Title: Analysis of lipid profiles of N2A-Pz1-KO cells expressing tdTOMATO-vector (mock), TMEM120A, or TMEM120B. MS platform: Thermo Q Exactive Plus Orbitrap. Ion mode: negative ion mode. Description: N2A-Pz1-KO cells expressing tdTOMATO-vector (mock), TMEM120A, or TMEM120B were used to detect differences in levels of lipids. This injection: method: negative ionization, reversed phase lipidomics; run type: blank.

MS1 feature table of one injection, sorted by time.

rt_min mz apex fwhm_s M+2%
16.41 429.0535 7.9e4 3 -
16.41 359.1840 2.6e4 34 -
16.41 239.0958 6.5e4 21 -
16.41 295.2278 2.2e4 21 -
16.41 265.9628 2.1e4 11 -
16.41 348.9660 2.0e4 6 -
16.41 548.9131 2.0e4 22 -
16.41 239.0675 2.0e4 6 -
16.41 213.0249 1.9e4 3 -
16.43 243.1238 2.5e4 70 -
16.43 321.2105 2.3e4 7 -
16.43 371.0166 2.0e4 20 -
16.43 412.3433 1.9e4 18 -
16.44 203.0235 4.5e4 6 -
16.44 215.0925 4.5e4 21 -
16.44 563.2581 2.3e4 12 -
16.44 200.9611 2.2e4 26 -
16.44 303.1450 1.9e4 8 -
16.44 394.9759 1.9e4 9 -
16.45 429.0537 6.7e4 3 -
16.45 201.1134 4.7e4 21 -
16.45 213.0153 2.9e4 7 -
16.45 266.9629 1.9e4 10 -
16.45 409.4051 1.9e4 12 -
16.46 211.0977 6.1e4 140 -
16.47 759.7991 3.2e4 29 -
16.47 327.2541 2.6e4 13 -
16.47 350.0099 1.9e4 6 -
16.47 374.8798 2.9e4 10 -
16.47 290.0294 2.4e4 6 -
16.47 225.1861 2.3e4 56 -
16.48 263.0354 6.9e4 131 -
16.48 248.0802 2.4e4 3 -
16.48 429.9690 2.3e4 14 -
16.48 365.0317 2.1e4 7 -
16.48 443.1996 2.0e4 5 -
16.49 270.2521 6.2e4 198 -
16.49 480.3264 4.1e4 20 -
16.49 227.1290 2.7e4 39 -
16.49 289.9982 2.3e4 7 -
